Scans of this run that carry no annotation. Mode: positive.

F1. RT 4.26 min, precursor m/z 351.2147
#MZ|Intensity
81.0704|2
95.0822|3
109.0975|3
125.0954|3
132.0868|4
159.0742|3
177.1403|3
197.0123|3
204.1315|2
205.1242|3
206.0863|3
219.1299|2
221.1584|3
229.0744|3
230.2045|3
237.0849|3
253.2006|3
264.1348|3
267.0737|3
271.2123|3
291.1608|3
293.6794|2
304.9863|3
316.1935|3
332.8497|3
333.2455|3
349.1922|14
351.2127|100

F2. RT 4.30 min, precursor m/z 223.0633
#MZ|Intensity
95.0871|10
99.0420|9
99.0820|9
111.0407|6
128.0878|15
135.0835|9
159.9779|13
162.9720|10
168.0066|10
168.0791|10
179.0420|8
179.9673|10
191.0043|9
192.1354|14
193.0540|7
193.1008|10
196.9812|16
200.9613|13
201.0860|9
207.0299|11
208.0294|8
208.0875|11
209.0140|27
219.2642|9
223.0635|100

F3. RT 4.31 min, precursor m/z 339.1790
#MZ|Intensity
337.0536|4
337.1051|100
339.1808|14

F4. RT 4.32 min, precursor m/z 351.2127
#MZ|Intensity
99.0813|3
118.0805|5
121.0989|2
127.0768|3
134.9953|3
141.0906|3
149.0574|5
151.1004|4
156.0992|2
159.0994|3
161.0974|2
179.1827|3
182.1923|3
183.1139|4
191.0431|3
198.1451|2
202.1566|3
225.1610|3
228.1451|5
233.0677|3
269.2000|3
287.0774|3
291.1742|3
320.6583|3
332.2608|4
344.2124|3
349.2050|6
351.2145|100

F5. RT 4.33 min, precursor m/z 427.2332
#MZ|Intensity
95.0848|3
101.0590|4
133.0907|5
149.0634|5
162.0875|4
189.1173|5
203.1055|4
203.9748|4
207.1277|4
227.0489|3
227.1269|9
234.0819|3
247.0948|4
293.2073|7
331.6628|4
351.1627|4
351.2265|4
364.1976|4
366.1935|4
383.2392|4
393.2388|5
403.1887|4
407.2095|4
411.2346|11
411.2726|6
425.2137|17
425.3510|6
427.2301|100

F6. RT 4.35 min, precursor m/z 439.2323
#MZ|Intensity
85.0661|18
133.1020|9
147.1169|14
149.0953|16
150.0517|10
151.0712|12
165.1275|10
166.0879|13
169.0723|10
171.0900|12
195.1030|10
195.1576|11
196.0745|11
197.1161|23
223.0933|11
255.1476|10
255.1729|12
260.1538|10
263.0739|11
274.8018|15
286.1581|10
295.1097|11
377.6948|11
437.2135|12
437.2433|12
437.2873|13
437.3278|13
439.2320|100

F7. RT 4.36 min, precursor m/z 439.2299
#MZ|Intensity
83.0857|5
89.0577|7
101.0654|9
113.0577|5
123.0476|6
126.0938|6
167.1065|5
195.0959|6
209.1212|11
217.1143|5
227.1261|11
261.0408|6
262.1182|5
267.1186|8
302.2304|7
309.1733|5
311.1475|6
349.2285|5
368.1688|5
385.3158|5
401.3014|7
419.1435|6
422.2751|6
423.2849|6
437.1708|11
437.2433|23
437.2985|20
439.2333|100

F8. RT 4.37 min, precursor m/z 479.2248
#MZ|Intensity
93.0702|5
143.0777|6
160.9858|6
173.1224|7
177.1263|9
219.1273|6
231.1616|10
238.1751|6
240.0379|6
245.0791|7
247.0845|9
289.1125|6
293.1786|6
295.0967|6
315.6679|7
317.1829|6
326.0913|6
326.2765|7
331.2102|6
348.2034|6
361.1330|6
364.1913|6
365.2651|6
476.2381|9
476.2975|12
477.2541|9
477.3513|6
479.2221|100

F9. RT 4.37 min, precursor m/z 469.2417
#MZ|Intensity
115.0734|9
125.0893|9
151.0391|9
154.0927|11
177.1161|11
200.0950|13
211.0880|9
211.2682|9
217.1118|10
232.9806|9
244.0795|10
269.1506|17
271.1152|9
274.1087|14
281.1368|18
287.0963|10
345.2020|9
407.4660|9
425.9264|9
432.4579|12
449.3017|9
451.2776|10
453.2487|9
467.1685|9
467.2314|15
467.2650|21
467.3394|14
469.2441|100

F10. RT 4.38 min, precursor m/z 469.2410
#MZ|Intensity
86.0560|8
147.1215|8
154.1216|9
175.0738|8
189.0918|8
193.1229|8
224.0872|8
233.0502|7
242.1243|8
247.0883|13
259.1632|8
261.0880|8
263.1277|14
269.2051|9
289.1460|12
311.0071|7
312.1739|8
327.0937|8
367.2403|7
368.1603|8
372.2708|7
391.1712|8
394.2395|8
423.2337|10
458.6734|8
467.2289|24
467.3504|10
469.2380|100

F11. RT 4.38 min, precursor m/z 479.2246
#MZ|Intensity
101.0603|7
131.0847|4
133.0936|6
161.0914|4
173.0949|6
180.1136|4
184.0929|4
205.1606|4
215.0491|5
233.1173|4
251.1500|5
252.1185|5
261.1242|4
261.1687|4
281.0960|4
293.1660|4
295.1442|5
327.1523|4
335.1884|9
348.1136|4
388.0609|4
423.2840|6
442.2990|5
461.3015|4
476.2673|6
477.2517|6
477.2894|10
479.2242|100

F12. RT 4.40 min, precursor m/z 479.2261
#MZ|Intensity
83.0516|7
121.0649|8
173.1311|10
175.1419|8
190.0898|9
239.2022|8
257.0652|9
265.1393|12
271.0865|8
274.1551|9
277.1856|8
279.1255|11
280.2135|8
294.1364|11
295.0902|9
326.1621|9
328.2474|9
335.1809|8
353.1961|11
435.1559|9
437.7296|10
459.5281|13
460.2758|11
462.3018|8
477.2553|14
477.2936|17
477.3273|23
479.2272|100

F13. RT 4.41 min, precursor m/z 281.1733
#MZ|Intensity
95.0850|15
105.0374|10
109.1014|6
130.0524|10
132.9273|7
133.1042|8
135.0775|6
166.0199|7
182.0847|9
183.1030|6
193.9991|9
194.1047|6
200.0643|6
201.0843|8
208.0343|6
208.1305|6
210.1816|11
215.0275|7
221.1444|8
227.1317|9
242.0603|6
249.1519|7
263.1024|6
263.1666|10
269.1686|7
273.0564|6
277.0072|10
281.1756|100

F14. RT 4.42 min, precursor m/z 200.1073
#MZ|Intensity
97.0946|7
98.1060|8
102.0873|6
107.0868|12
109.0537|15
115.9574|6
129.0743|10
132.0242|9
141.0928|7
153.9540|9
156.0438|9
163.1469|8
166.0659|7
167.0251|11
168.9710|7
174.9613|5
175.0041|8
182.9569|8
183.0804|6
188.0764|10
200.1090|100

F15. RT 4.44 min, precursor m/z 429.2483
#MZ|Intensity
121.0999|16
123.1178|11
125.0957|19
127.0763|14
155.0849|9
163.0421|10
168.1018|11
173.1043|10
189.0724|11
189.1089|16
203.1285|18
215.1875|13
225.1074|13
227.1284|11
243.0634|10
253.1395|13
287.1027|9
340.7182|12
379.2833|9
395.2787|11
410.1928|9
411.1916|12
411.2430|31
413.2571|20
427.1174|9
427.2252|15
427.2681|37
429.2481|100

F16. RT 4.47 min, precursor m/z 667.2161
#MZ|Intensity
120.0804|4
175.0317|5
180.1066|5
197.1205|5
238.1279|7
267.1468|4
309.2080|10
321.2007|6
335.1940|4
335.2204|5
336.2144|5
337.1038|53
338.1118|8
341.9026|5
349.1932|5
351.1766|4
353.1007|100
353.2210|10
354.1015|32
354.1514|5
378.1958|4
380.2077|4
381.1822|5
425.2151|4
627.1728|5
664.3286|5
665.2537|6
665.3432|8

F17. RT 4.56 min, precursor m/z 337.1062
#MZ|Intensity
83.0837|1
95.0836|1
112.9144|1
123.0486|1
123.1019|1
129.0714|1
153.0543|1
166.1526|1
168.1131|1
175.0733|1
177.0701|1
197.0182|1
241.0711|1
277.1544|1
295.1812|1
301.2082|1
301.2328|1
323.6767|1
326.2099|1
329.1906|1
335.1850|11
335.2820|1
337.1055|100

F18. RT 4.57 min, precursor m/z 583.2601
#MZ|Intensity
137.0642|11
174.0633|10
217.8460|7
225.1049|7
238.1086|7
241.1728|7
243.0336|7
263.1404|7
267.1546|11
287.1721|10
297.1255|30
314.0721|7
323.1936|9
337.1054|7
352.2136|7
379.2659|7
440.3394|7
449.1991|7
468.0916|7
486.2009|11
552.2534|7
564.1360|7
567.7477|7
580.3577|31
581.2716|11
581.3231|10
581.3648|7
583.2646|100

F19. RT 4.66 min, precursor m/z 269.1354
#MZ|Intensity
80.0463|9
81.0706|11
95.0846|9
119.0832|6
125.0976|8
135.0416|7
147.1180|8
155.0929|11
159.0787|7
175.0243|6
183.0365|6
183.1144|8
193.1640|7
215.1754|7
235.1668|13
248.1166|5
249.1019|11
251.1969|19
252.1943|10
265.0996|7
267.1677|5
269.1380|100

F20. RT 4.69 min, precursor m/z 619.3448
#MZ|Intensity
125.0970|12
127.0776|7
148.0754|8
180.1023|16
202.0850|37
203.0859|8
214.1221|7
227.1285|13
245.1342|6
246.9221|7
254.9184|6
307.1956|11
315.1695|81
316.1755|21
327.1695|30
328.1827|11
351.1718|7
415.2319|11
431.2262|8
442.1591|8
477.9869|8
537.3107|8
555.3235|7
601.3676|6
616.3427|6
617.3250|12
617.3720|8
619.3522|100

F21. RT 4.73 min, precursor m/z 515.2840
#MZ|Intensity
83.0506|11
99.0798|8
127.0797|14
167.1102|9
169.1653|11
199.1096|8
205.1215|9
221.1070|9
269.1365|100
287.1335|10
290.1927|9
307.1938|8
311.1088|9
312.2614|9
320.1678|9
334.2465|12
352.2068|9
366.2071|11
374.3163|9
403.2361|8
418.0802|10
419.7067|10
490.1977|8
493.2541|14
499.3110|8
499.7329|8
513.2589|8
513.3093|20

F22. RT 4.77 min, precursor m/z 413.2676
#MZ|Intensity
86.0969|4
136.1205|4
142.0770|7
149.0653|9
169.0449|3
189.0916|5
191.1022|4
193.1229|4
203.1850|4
229.0533|4
240.1765|5
273.1878|4
275.1942|3
295.2251|5
324.1910|3
326.1355|3
328.2403|4
330.1540|4
336.2704|3
361.2156|4
377.2684|4
391.1210|3
393.2630|7
394.7133|4
395.2957|8
399.2384|3
411.2758|8
413.2692|100

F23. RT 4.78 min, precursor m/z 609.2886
#MZ|Intensity
137.0679|6
153.0994|5
205.0931|6
209.0774|8
227.1267|5
267.1538|6
293.1631|10
319.1189|7
326.1502|7
334.1166|5
337.2332|11
353.2000|9
355.2352|6
357.2396|5
385.1986|6
407.2464|6
421.1763|6
423.1966|6
435.1968|7
455.2269|7
460.7581|5
466.9974|6
515.1948|6
595.3872|5
606.3002|6
606.3743|9
607.3120|14
609.2932|100

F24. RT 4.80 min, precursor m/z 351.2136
#MZ|Intensity
81.0325|4
97.0572|4
99.1174|4
109.0485|4
131.0886|4
133.0649|5
139.1478|5
151.0421|4
151.1125|5
155.1043|5
187.0323|4
202.1503|4
210.1277|4
213.1021|5
214.1172|4
221.9783|4
229.0350|5
261.2061|4
263.0403|5
267.0557|4
274.9797|5
291.1872|8
297.2398|6
305.1625|4
312.2039|5
315.1826|5
349.1975|7
351.2164|100

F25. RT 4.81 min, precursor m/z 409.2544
#MZ|Intensity
99.0434|4
105.0444|4
129.0549|5
160.1175|4
166.0914|4
181.0499|4
182.1008|5
199.0747|4
209.1522|6
210.9997|4
225.0793|5
233.0614|4
251.1650|4
261.1297|4
304.6993|6
351.1602|8
369.1751|9
375.1411|6
375.2513|5
375.3073|12
384.1530|5
390.7613|5
391.2401|6
406.2159|7
407.2180|6
407.2405|13
407.3440|6
409.2549|100

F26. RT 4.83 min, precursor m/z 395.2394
#MZ|Intensity
105.0313|10
123.1175|8
126.0973|13
157.0831|8
161.0966|9
167.0688|9
183.1222|9
193.0889|8
207.1378|15
227.1644|10
245.0754|10
247.1256|8
251.1250|10
257.2240|8
261.0766|9
263.0755|9
293.1255|13
305.2106|9
316.0244|9
319.2573|9
335.2330|11
359.2610|11
378.2534|12
379.0469|11
379.2346|16
393.2252|14
393.2609|13
395.2413|100

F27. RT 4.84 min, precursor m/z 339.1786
#MZ|Intensity
337.1049|100
337.2371|5
339.1768|19

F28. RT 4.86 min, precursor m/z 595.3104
#MZ|Intensity
89.0622|4
125.0932|6
156.0396|4
173.1136|4
180.1064|8
209.0812|8
227.1351|5
263.2178|4
279.1574|21
286.1611|4
316.1987|5
337.1057|15
337.2409|4
339.2045|4
345.1869|10
354.2022|5
365.1415|7
407.2031|9
409.2206|14
410.2236|5
420.2627|6
435.2016|8
471.2740|5
592.3337|4
592.4139|13
593.2534|5
593.3318|15
595.3074|100

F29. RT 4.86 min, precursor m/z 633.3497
#MZ|Intensity
79.0548|12
82.0699|11
125.0937|24
171.0986|31
175.1466|12
189.1115|12
218.0465|12
227.1279|100
228.1358|15
241.1409|12
245.1411|16
316.1954|13
335.2093|11
337.1001|34
397.2224|16
415.2422|30
427.2267|34
445.2423|39
489.2897|11
569.3291|12
570.3342|17
577.3334|12
595.4169|11
596.3497|20
599.3541|14
613.3165|11
630.3922|16
630.4771|23

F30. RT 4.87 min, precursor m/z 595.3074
#MZ|Intensity
84.0719|9
120.0837|9
125.0977|8
125.1310|8
171.1008|8
212.1316|11
251.1342|8
264.1646|10
268.9813|8
275.1037|10
279.1511|15
283.1834|9
337.1079|35
449.7224|8
452.8334|8
467.6658|9
470.2694|13
523.2567|11
576.2917|8
577.2565|8
581.3363|10
592.3193|12
592.3630|13
592.4130|35
593.3145|27
593.3397|38
593.4233|12
595.3085|100

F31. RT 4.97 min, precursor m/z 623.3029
#MZ|Intensity
167.0343|2
179.0637|2
181.1254|3
185.1159|2
207.9962|2
209.0822|10
210.0863|2
221.1562|2
227.1268|2
242.2237|2
246.9242|2
307.1909|4
319.1364|2
337.1053|6
435.1459|2
435.2035|5
437.2117|3
469.9946|2
483.2329|2
495.1447|2
527.2790|2
540.0102|2
620.3537|3
620.3815|3
621.2964|4
621.3373|3
621.4139|8
623.3062|100

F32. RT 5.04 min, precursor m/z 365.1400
#MZ|Intensity
83.0842|2
95.0487|3
134.9835|4
135.0821|2
152.9935|6
162.9722|5
173.1469|2
177.9840|2
180.9667|2
180.9910|12
181.1970|2
196.1125|2
230.0840|2
233.1233|2
237.1525|2
245.1107|2
250.1220|2
266.1211|2
275.2491|2
311.1227|3
314.2175|2
322.1245|2
325.0966|2
330.2334|2
346.0113|2
363.1719|2
363.2085|4
365.1363|100

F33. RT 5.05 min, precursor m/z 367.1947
#MZ|Intensity
147.1149|3
152.9919|6
153.0912|4
162.9810|8
163.1076|4
180.9902|18
181.0839|3
198.9992|4
210.2148|3
211.0900|3
227.1265|9
233.1149|4
237.0526|9
263.1389|4
289.1324|4
311.1187|6
333.9634|4
349.2396|4
350.1339|3
364.9344|4
365.1360|100
365.1938|7
365.2240|9

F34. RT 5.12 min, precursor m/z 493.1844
#MZ|Intensity
81.0570|9
91.0530|8
97.0662|8
143.0738|8
156.0733|12
163.0800|8
165.1368|10
175.1007|9
181.1244|9
203.1444|12
264.0937|9
265.1537|8
265.2165|8
281.1597|9
286.2094|8
287.1206|9
293.1443|8
301.1073|8
319.1939|8
337.1523|11
434.5230|10
467.1874|10
477.3180|10
491.2543|12
491.2829|17
491.3578|12
491.4084|10
493.1871|100

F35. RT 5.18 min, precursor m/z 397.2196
#MZ|Intensity
105.0389|7
123.1194|9
128.1182|9
133.0655|7
145.1000|10
157.1026|8
172.0860|7
177.1201|11
193.1207|7
197.0019|7
202.0916|7
204.1328|8
215.1435|6
221.1555|8
233.1971|6
243.7726|10
245.1322|6
249.1942|11
251.1963|8
281.2032|7
312.1242|6
323.1957|7
337.1026|6
344.2390|7
351.1888|8
372.2083|6
395.2114|10
397.2188|100

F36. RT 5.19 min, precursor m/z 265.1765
#MZ|Intensity
95.0842|9
107.0835|11
113.0986|6
118.9201|8
136.0649|11
158.0782|10
165.0666|11
189.0913|12
193.0195|12
195.0266|9
221.1112|10
223.9745|6
224.0865|6
249.2124|7
265.1794|100

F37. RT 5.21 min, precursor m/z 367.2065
#MZ|Intensity
144.1021|5
365.1357|100
365.2328|14
367.2120|29

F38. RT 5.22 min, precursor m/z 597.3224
#MZ|Intensity
135.0450|4
151.0752|2
173.1361|3
211.0959|2
227.1256|4
231.1208|3
245.1386|3
253.1059|3
355.2353|2
371.2274|2
400.1878|3
409.2583|4
420.2763|3
454.2741|2
461.2820|2
477.1716|2
542.3149|2
549.3116|3
557.9355|2
559.3564|2
567.2529|3
571.0438|3
575.0735|3
593.8367|3
594.3035|6
595.3339|21
595.4096|2
597.3245|100

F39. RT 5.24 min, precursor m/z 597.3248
#MZ|Intensity
89.0596|3
111.0791|3
135.1155|3
149.0994|3
175.0622|3
205.1464|3
208.1034|4
209.1535|4
224.1581|3
249.1514|3
267.1529|3
299.1443|3
299.2545|4
399.2014|4
407.1985|4
411.2885|3
423.2011|9
434.2989|3
461.2905|3
469.1307|3
524.3397|4
537.2988|3
578.3630|4
594.3393|6
594.4172|4
595.3358|35
595.4512|5
597.3272|100

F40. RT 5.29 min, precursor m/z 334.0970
#MZ|Intensity
105.0335|9
149.0598|100
150.0635|14
334.0972|15

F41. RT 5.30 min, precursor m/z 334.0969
#MZ|Intensity
105.0330|10
149.0596|100
150.0635|15
334.0971|18

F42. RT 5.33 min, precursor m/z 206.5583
#MZ|Intensity
83.0596|4
91.0530|4
95.0488|11
105.0336|100
106.0347|14
124.0868|7
135.0813|4
137.0964|5
148.0855|18
150.9836|10
153.0215|5
160.9886|11
161.9995|5
165.1103|14
166.0680|5
166.0937|11
169.1019|5
170.9939|4
178.9677|3
179.0001|20
184.0971|4
189.0865|5
195.0597|7
197.0157|29
198.0222|4
199.0144|6
204.0612|8

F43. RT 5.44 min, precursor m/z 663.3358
#MZ|Intensity
195.1013|3
227.1283|4
233.0765|4
249.1090|6
335.2158|6
337.1053|100
337.2375|11
338.1080|9
349.1960|6
353.0935|4
475.2327|4
476.2271|4
661.3815|4
663.3379|47

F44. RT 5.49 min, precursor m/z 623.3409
#MZ|Intensity
128.1170|4
173.0962|4
180.1065|4
189.1279|4
193.0839|4
207.1728|3
209.1167|5
209.1607|3
220.1410|5
227.1274|9
247.0878|4
309.1728|5
334.2171|3
337.1129|6
346.1328|4
353.2975|4
365.1298|6
381.1667|3
381.2488|5
435.2390|14
437.2107|6
463.2099|3
509.3759|4
620.3948|6
621.3398|6
621.3990|8
621.7980|4
623.3395|100

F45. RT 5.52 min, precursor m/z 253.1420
#MZ|Intensity
81.0665|5
83.0825|4
97.0641|4
121.1051|7
125.1037|4
127.0743|4
154.9429|5
162.0989|3
163.1408|4
181.1220|4
181.1590|6
183.1721|5
189.1288|4
193.1052|3
193.1956|6
195.1744|3
198.1242|4
203.0169|5
217.1581|4
217.1865|3
219.2087|11
220.2219|5
230.0464|6
230.1512|6
235.2236|3
237.2239|4
249.0673|6
253.1416|100

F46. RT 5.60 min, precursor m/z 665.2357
#MZ|Intensity
177.1162|3
276.1631|3
335.2232|4
337.1050|80
337.2334|4
338.1096|18
351.1210|100
352.1250|30
663.3760|6

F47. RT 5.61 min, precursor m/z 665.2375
#MZ|Intensity
337.0560|3
337.1060|75
337.2379|3
338.1088|15
351.1200|100
352.1237|16
353.1303|4
663.4221|3

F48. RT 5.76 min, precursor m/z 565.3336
#MZ|Intensity
133.0983|6
150.0949|8
153.0777|6
165.0787|7
175.1507|7
177.1297|8
191.0921|6
203.1032|6
227.1656|6
228.0699|7
245.0630|7
273.1036|7
288.0578|6
319.1895|10
325.1707|6
337.1100|8
367.1902|6
447.2422|8
449.2856|9
535.8280|7
545.1536|6
548.3774|6
552.7416|6
559.8527|6
562.3875|5
563.3324|17
563.3641|22
565.3342|100

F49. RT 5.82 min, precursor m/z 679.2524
#MZ|Intensity
337.1046|100
338.1091|19
365.1363|64
366.1394|12

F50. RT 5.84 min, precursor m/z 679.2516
#MZ|Intensity
337.1048|100
338.1083|23
339.1131|3
365.1366|70
366.1392|18

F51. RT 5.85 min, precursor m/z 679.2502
#MZ|Intensity
335.2189|5
337.1065|100
338.1086|17
365.1367|65
366.1415|15
676.3997|5
677.3896|5

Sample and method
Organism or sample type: Homo sapiens
MS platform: maXis
Study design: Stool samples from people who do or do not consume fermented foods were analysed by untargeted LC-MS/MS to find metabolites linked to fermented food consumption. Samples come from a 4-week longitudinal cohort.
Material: feces
Data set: Danone fermentation study
